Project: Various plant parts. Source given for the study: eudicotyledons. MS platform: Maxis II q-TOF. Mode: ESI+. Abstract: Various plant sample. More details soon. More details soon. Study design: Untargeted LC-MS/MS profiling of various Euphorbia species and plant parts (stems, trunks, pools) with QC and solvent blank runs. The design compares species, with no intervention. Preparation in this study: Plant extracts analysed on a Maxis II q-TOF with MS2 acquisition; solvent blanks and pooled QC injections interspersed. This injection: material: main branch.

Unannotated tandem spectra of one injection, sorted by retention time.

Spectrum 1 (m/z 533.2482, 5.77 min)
strong (>30%): 295.167 395.182 533.251
medium (5-30%): 267.169 277.156 296.173 313.177 335.159 337.174 355.190 396.185 473.225
weak (<5%): 161.057 225.125 237.124 314.182 336.170 338.182

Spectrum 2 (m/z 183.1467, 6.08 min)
strong (>30%): 72.083 156.138 183.148
medium (5-30%): 73.084 125.059
weak (<5%): 71.897 85.068 131.973 141.073 142.064

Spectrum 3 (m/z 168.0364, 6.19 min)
strong (>30%): 150.066 151.010 168.036
medium (5-30%): 89.074 100.073 116.105 122.107 125.081 126.068 149.079 150.932 151.098 152.010 152.045
weak (<5%): 110.070

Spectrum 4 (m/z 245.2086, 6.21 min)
strong (>30%): 91.040
medium (5-30%): 71.088 73.031 107.057 117.017 142.084 203.164 222.031 229.073
weak (<5%): 133.089 147.119 173.103 187.983 200.096 202.997 204.163 211.086

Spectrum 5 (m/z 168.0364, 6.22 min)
strong (>30%): 108.999 151.009 168.039
medium (5-30%): 82.025 82.951 84.077 84.971 109.057 109.075 123.084 124.963 125.103 126.076 133.102 141.108 150.067 151.094 151.116

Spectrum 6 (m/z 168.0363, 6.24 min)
strong (>30%): 151.008 151.095 168.037
medium (5-30%): 97.065 110.074 121.094 122.068 123.077 125.090 126.075 139.090 142.133 149.025 149.949 150.063 151.066 152.013

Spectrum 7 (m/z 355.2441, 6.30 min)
strong (>30%): 183.101
medium (5-30%): 165.091 183.134 184.104 201.110 243.122
weak (<5%): 71.088 109.100 113.129 137.096 295.222 313.233

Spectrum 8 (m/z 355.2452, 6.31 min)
strong (>30%): 183.101
medium (5-30%): 109.099 137.096 165.089 184.104 201.112 243.118
weak (<5%): 95.087 111.119 225.114 244.126

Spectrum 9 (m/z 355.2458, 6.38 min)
strong (>30%): 183.100
medium (5-30%): 137.096 165.088 184.105 201.112 225.106 321.278 339.282
weak (<5%): 109.064 113.135 155.103 166.097 243.113 277.220 322.283

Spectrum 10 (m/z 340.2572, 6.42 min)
strong (>30%): 150.091 168.100
medium (5-30%): 80.954 86.063 90.979 118.971 119.084 152.101 153.096 153.125 203.181 204.186 220.931 257.038 263.197 268.137 280.228 322.284

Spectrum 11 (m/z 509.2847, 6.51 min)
strong (>30%): 353.171 509.288
medium (5-30%): 354.172
weak (<5%): 335.164 355.174

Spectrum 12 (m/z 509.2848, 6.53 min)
strong (>30%): 353.171 509.288
medium (5-30%): 354.174
weak (<5%): 335.160

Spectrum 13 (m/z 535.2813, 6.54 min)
strong (>30%): 379.167 535.284
medium (5-30%): 378.168 380.166
weak (<5%): 168.034 260.158 313.173 335.159 336.171 361.157 380.198 397.175 477.219

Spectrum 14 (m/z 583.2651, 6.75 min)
strong (>30%): 265.157 267.173 283.167 293.151 295.166 311.162
medium (5-30%): 185.096 223.111 225.126 227.103 251.140 277.157 284.171 294.154 296.173 312.166 313.176 329.172

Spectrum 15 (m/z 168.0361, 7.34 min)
strong (>30%): 151.011 168.037
medium (5-30%): 82.029 89.039 106.950 107.022 108.044 109.068 110.028 110.080 124.089 125.072 126.073 127.088 139.125 150.102 151.100 152.013

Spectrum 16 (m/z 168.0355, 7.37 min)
strong (>30%): 151.011 168.034
medium (5-30%): 79.059 96.069 107.928 108.999 122.094 125.081 140.100 141.087 149.057 149.096 149.993 150.066 150.102 151.101 152.020 153.017

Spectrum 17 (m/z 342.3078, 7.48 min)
strong (>30%): 282.278
medium (5-30%): 247.240 265.251 283.281
weak (<5%): 83.087 97.102 100.077 109.100 111.116 135.116 170.152 248.242

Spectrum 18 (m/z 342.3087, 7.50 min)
strong (>30%): 282.278
medium (5-30%): 247.239 265.251 283.280
weak (<5%): 83.088 97.102 114.093 149.132 156.135 266.255

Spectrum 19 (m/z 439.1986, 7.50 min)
strong (>30%): 416.185 439.202
medium (5-30%): 304.057 417.187 418.184
weak (<5%): 125.094 167.076 208.095 306.060 398.169 416.250 418.237 419.189 422.375

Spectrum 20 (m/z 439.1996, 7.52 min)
strong (>30%): 439.200
medium (5-30%): 416.186 417.185 418.182
weak (<5%): 125.096 208.098 288.031 304.064 306.057 398.178 419.184

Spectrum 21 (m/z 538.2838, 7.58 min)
strong (>30%): 335.160 395.183 396.184 538.287
medium (5-30%): 313.177 336.164 354.176 397.190 477.259 536.307
weak (<5%): 147.081 279.173 307.162 353.166 396.242

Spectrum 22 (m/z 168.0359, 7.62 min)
strong (>30%): 151.008 168.038
medium (5-30%): 81.072 99.097 107.075 109.000 109.036 109.071 122.102 123.088 125.099 150.068 150.095 151.092 152.007 152.094
weak (<5%): 99.061 125.079

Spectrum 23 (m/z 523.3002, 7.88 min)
strong (>30%): 353.172 523.302
medium (5-30%): 107.049 149.095 354.175
weak (<5%): 171.118 254.131 267.171 295.166 335.158 335.201 336.164 394.200 473.396

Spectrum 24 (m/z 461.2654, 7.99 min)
strong (>30%): 107.050 149.096
medium (5-30%): 150.100 459.307 461.267
weak (<5%): 445.369

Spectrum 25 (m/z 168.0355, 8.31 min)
strong (>30%): 151.011 168.037
medium (5-30%): 109.005 109.066 109.088 117.030 122.103 127.012 128.047 147.103 150.049 150.068 151.037 151.069 151.099 152.011 152.077 155.018

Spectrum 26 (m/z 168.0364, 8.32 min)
strong (>30%): 125.086 151.011 168.035
medium (5-30%): 89.059 109.002 110.095 113.035 114.092 122.092 124.088 141.010 150.066 151.038 151.086 152.006
weak (<5%): 107.968 136.064 150.042

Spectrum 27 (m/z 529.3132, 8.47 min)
strong (>30%): 295.166 313.178 529.316
medium (5-30%): 139.110 207.112 209.094 211.109 225.127 251.142 253.069 267.174 277.158 296.169 314.180
weak (<5%): 249.162 253.121 253.159 268.178

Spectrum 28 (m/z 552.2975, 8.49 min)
strong (>30%): 335.159 395.181 552.299
medium (5-30%): 336.164 396.185 397.183 491.274
weak (<5%): 201.051 307.162

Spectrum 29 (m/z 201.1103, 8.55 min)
strong (>30%): 99.045 127.039 183.151
medium (5-30%): 107.048 118.077 128.045 142.047 156.133 161.097 183.105
weak (<5%): 72.084 81.039 109.021 125.090 155.106 179.016 183.047 184.151

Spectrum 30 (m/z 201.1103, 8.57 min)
strong (>30%): 99.044 127.037
medium (5-30%): 74.996 100.049 109.104 121.105 128.042 132.967 149.132 156.138 157.140 160.979 178.003 178.987 183.149 183.159 185.078 201.111

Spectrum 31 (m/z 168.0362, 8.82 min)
strong (>30%): 151.013 168.034
medium (5-30%): 82.028 89.063 107.957 108.999 124.087 124.103 125.076 125.104 126.059 126.079 128.020 140.079 150.065 151.098 151.120 161.088

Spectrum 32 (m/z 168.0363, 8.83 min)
strong (>30%): 151.011 168.035
medium (5-30%): 83.069 109.086 123.115 124.090 127.072 128.040 143.880 150.066 150.934 151.092 152.015
weak (<5%): 125.086 126.052 160.130 166.091

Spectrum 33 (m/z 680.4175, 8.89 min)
strong (>30%): 680.420
weak (<5%): 336.185 548.312

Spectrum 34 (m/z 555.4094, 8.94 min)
strong (>30%): 495.381 496.384
medium (5-30%): 313.181 497.383 513.392
weak (<5%): 295.170

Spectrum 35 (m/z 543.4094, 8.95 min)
strong (>30%): 225.074 313.180 483.379 484.384
medium (5-30%): 295.174 312.182 314.183 481.376 485.387 541.315
weak (<5%): 145.101 151.110 213.133 224.111 251.143 277.154 296.170 483.448

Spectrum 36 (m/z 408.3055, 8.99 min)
strong (>30%): 221.175 236.160 250.176 266.172
medium (5-30%): 81.020 94.027 164.103 178.119 206.150 220.165 222.178 237.164 248.160 251.179 267.174 362.303 363.300 406.289

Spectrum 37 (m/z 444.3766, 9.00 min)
strong (>30%): 95.087 109.103 147.116 149.134 163.147 173.130 191.141 191.180 192.178 207.174 208.181 209.153 209.178 226.178 228.193 244.188 442.373
medium (5-30%): 121.100

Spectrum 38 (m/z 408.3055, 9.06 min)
strong (>30%): 236.162 250.176 266.171
medium (5-30%): 81.020 94.028 164.102 166.084 178.119 206.151 208.096 220.170 221.175 222.180 248.163 251.181 282.171 362.303 406.298

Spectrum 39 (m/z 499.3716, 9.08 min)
strong (>30%): 236.128 254.137 310.200
medium (5-30%): 237.131 255.142 311.202 422.327 482.345
weak (<5%): 234.112 252.120 292.191 308.183 366.260 423.333 499.373

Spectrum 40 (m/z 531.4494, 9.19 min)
strong (>30%): 211.061 212.062 213.075 229.068 313.178 341.190
medium (5-30%): 82.086 113.136 175.832 235.021 255.089 273.087 283.176 309.276 313.241 314.181 325.207 383.202

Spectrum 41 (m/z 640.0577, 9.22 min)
strong (>30%): 163.147 219.172 397.345 398.350 415.355
medium (5-30%): 109.101 127.112 159.117 161.132 173.131 175.147 189.163 203.179 221.188 231.175 379.336 416.358 432.381

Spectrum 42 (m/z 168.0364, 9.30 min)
strong (>30%): 82.028 125.085 151.011 168.033
medium (5-30%): 70.072 84.119 93.075 106.064 107.044 109.063 127.081 133.085 142.123 150.049 150.071 150.107 150.980 151.083

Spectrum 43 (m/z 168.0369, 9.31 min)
strong (>30%): 150.066 151.008 151.096 168.036
medium (5-30%): 94.880 98.092 105.083 109.005 109.073 121.099 125.088 127.054 133.084 148.960 149.067 152.010 166.096

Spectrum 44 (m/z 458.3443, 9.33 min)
strong (>30%): 181.048 199.059
medium (5-30%): 109.066 182.052 200.063 311.183 441.321
weak (<5%): 113.131 153.054 312.186 329.193

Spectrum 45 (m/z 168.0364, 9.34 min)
strong (>30%): 151.012 151.094 168.036
medium (5-30%): 81.072 97.073 108.015 108.036 109.001 111.044 112.050 121.079 124.094 126.131 150.058 151.035 151.066 152.016 152.037

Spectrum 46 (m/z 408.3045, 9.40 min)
strong (>30%): 221.173 236.161 250.177
medium (5-30%): 81.021 94.028 150.088 164.103 178.117 180.103 192.134 206.148 220.163 222.177 248.158 251.181 266.170 362.305
weak (<5%): 294.166

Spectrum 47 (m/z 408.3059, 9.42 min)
strong (>30%): 221.174 236.161 250.178
medium (5-30%): 81.020 94.028 136.072 150.088 164.103 178.118 192.136 206.151 220.165 222.180 251.180 266.170 267.170 362.302
weak (<5%): 108.042

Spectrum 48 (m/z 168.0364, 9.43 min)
strong (>30%): 109.065 151.013 168.034
medium (5-30%): 84.099 89.057 96.073 107.038 107.083 110.062 124.054 124.085 125.098 126.070 126.133 126.828 140.072 150.100 151.094

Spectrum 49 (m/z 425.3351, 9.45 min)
strong (>30%): 222.111 240.122 278.173
medium (5-30%): 176.106 194.117 212.128 223.114 241.124 279.178 296.185 408.312
weak (<5%): 297.189

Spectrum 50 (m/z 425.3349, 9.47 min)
strong (>30%): 222.111 240.123 278.174
medium (5-30%): 176.107 194.117 212.126 223.115 241.125 279.177 296.184 408.311
weak (<5%): 297.189 334.242 409.313

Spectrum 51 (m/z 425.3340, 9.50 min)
strong (>30%): 222.112 240.122 278.174
medium (5-30%): 176.106 194.116 223.114 241.125 279.177 296.182 408.312
weak (<5%): 167.102 212.127 423.324

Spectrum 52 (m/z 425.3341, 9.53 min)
strong (>30%): 222.111 240.121 278.174
medium (5-30%): 176.106 194.118 212.127 223.115 241.125 279.177 296.185 408.310
weak (<5%): 334.237 409.313

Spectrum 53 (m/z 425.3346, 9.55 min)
strong (>30%): 222.111 240.121 278.174
medium (5-30%): 167.106 176.107 194.116 212.127 223.114 241.125 279.178 296.183 334.236 408.310
weak (<5%): 409.312

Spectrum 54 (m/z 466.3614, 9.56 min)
strong (>30%): 153.127 222.109 225.075 240.118 278.176 464.305
medium (5-30%): 124.115 164.922 166.122 177.112 181.079 194.121 362.806 365.066 405.178 408.302 421.347 439.354

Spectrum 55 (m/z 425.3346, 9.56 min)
strong (>30%): 222.111 240.122 278.173
medium (5-30%): 176.106 194.116 212.127 223.115 241.126 279.176 296.184 408.311
weak (<5%): 167.105 334.236 409.313

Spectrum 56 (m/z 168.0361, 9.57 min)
strong (>30%): 151.012 168.036
medium (5-30%): 82.039 84.083 86.039 95.091 108.999 109.044 110.076 122.059 123.088 125.082 151.095
weak (<5%): 89.059 119.105 121.101 126.066 142.923

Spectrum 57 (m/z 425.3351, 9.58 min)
strong (>30%): 222.112 240.122 278.174
medium (5-30%): 176.106 194.117 212.127 223.114 241.125 279.176 296.184 334.235 408.309
weak (<5%): 167.106 409.311

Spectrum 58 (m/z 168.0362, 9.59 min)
strong (>30%): 125.088 151.010
medium (5-30%): 82.065 84.096 85.035 100.098 105.034 108.077 109.061 121.101 123.115 124.096 126.071 151.094 152.010 152.057
weak (<5%): 127.968

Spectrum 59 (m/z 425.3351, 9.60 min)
strong (>30%): 222.111 240.122 278.173
medium (5-30%): 176.105 194.116 212.129 223.114 241.124 279.176 296.184 334.237 408.309
weak (<5%): 113.133 167.105 297.187 409.311

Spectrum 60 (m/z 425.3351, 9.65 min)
strong (>30%): 222.112 240.122
medium (5-30%): 176.107 194.117 223.114 241.124 278.173 279.177 296.185 334.235 408.308
weak (<5%): 212.126

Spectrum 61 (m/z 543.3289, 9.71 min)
strong (>30%): 295.169 313.178 543.331
medium (5-30%): 153.125 225.073 225.125 243.084 249.159 251.142 264.121 267.171 277.160 282.135 296.167 314.184 355.195 355.213 355.220

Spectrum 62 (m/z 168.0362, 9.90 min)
strong (>30%): 151.010
medium (5-30%): 88.892 89.074 90.067 93.061 109.003 124.089 125.032 125.094 126.099 130.115 139.033 139.855 141.064 150.063 151.031 151.095 168.034

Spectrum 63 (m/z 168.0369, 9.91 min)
strong (>30%): 151.010 168.035
medium (5-30%): 82.025 89.080 107.050 109.003 109.066 110.058 123.060 124.085 125.092 126.090 127.072 150.085 151.099 152.003 153.049
weak (<5%): 98.891

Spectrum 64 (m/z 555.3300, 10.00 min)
strong (>30%): 295.166 313.178
medium (5-30%): 165.128 207.114 217.121 225.125 249.160 251.139 267.170 277.156 314.181 355.189 555.330
weak (<5%): 171.115 223.115 227.109 253.119 296.172

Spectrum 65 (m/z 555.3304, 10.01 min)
strong (>30%): 295.168 313.179 314.180 555.335
medium (5-30%): 165.128 207.115 225.126 249.160 251.139 267.172 277.157 296.171 355.186
weak (<5%): 159.077 209.091 211.109 255.135 497.403

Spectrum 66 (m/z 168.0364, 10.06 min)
strong (>30%): 151.011 151.098 168.037
medium (5-30%): 70.067 81.047 89.054 105.067 107.968 108.999 109.036 109.067 113.060 123.102 124.052 125.081 150.068 151.051 152.011

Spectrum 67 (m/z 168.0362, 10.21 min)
strong (>30%): 151.010 151.091 168.037
medium (5-30%): 82.033 84.046 87.026 97.921 109.001 110.056 121.057 124.083 125.087 126.075 127.086 134.114 150.065 151.042 152.013

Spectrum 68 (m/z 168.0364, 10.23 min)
strong (>30%): 151.011 168.036
medium (5-30%): 81.081 82.043 83.024 109.014 110.077 124.085 125.091 126.091 136.043 150.067 151.095 151.117 152.012 162.998
weak (<5%): 107.951 140.074

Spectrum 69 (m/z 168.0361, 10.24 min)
strong (>30%): 151.010 168.037
medium (5-30%): 81.072 109.105 123.081 125.085 126.073 137.958 149.072 149.957 150.065 151.032 151.089 152.013 152.065
weak (<5%): 108.982

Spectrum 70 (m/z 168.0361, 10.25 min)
strong (>30%): 151.010 168.036
medium (5-30%): 125.070 125.087 133.089 151.096
weak (<5%): 109.005 111.061 124.081 126.093 144.021 150.061

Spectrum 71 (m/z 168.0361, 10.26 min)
strong (>30%): 151.012 168.037
medium (5-30%): 82.946 84.061 89.059 107.049 108.094 109.063 123.091 124.087 125.091 126.064 126.084 136.835 139.096 150.060 151.089 152.006

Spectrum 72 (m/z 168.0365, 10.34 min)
strong (>30%): 151.009 168.036
medium (5-30%): 76.100 84.045 108.999 122.089 123.056 124.085 125.087 141.073 150.064 151.085 151.090 151.099 152.011
weak (<5%): 127.086 162.998

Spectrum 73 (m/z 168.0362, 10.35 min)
strong (>30%): 125.086 151.013 168.036
medium (5-30%): 93.071 103.901 109.006 109.069 123.080 127.064 139.097 140.097 149.093 150.056 150.988 151.090

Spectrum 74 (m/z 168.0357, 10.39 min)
strong (>30%): 151.009 168.039
medium (5-30%): 109.063 124.094 125.088 149.038 150.066 151.056 151.095 152.019
weak (<5%): 94.876 108.999 109.030 111.044 123.078 127.101 141.080 153.147
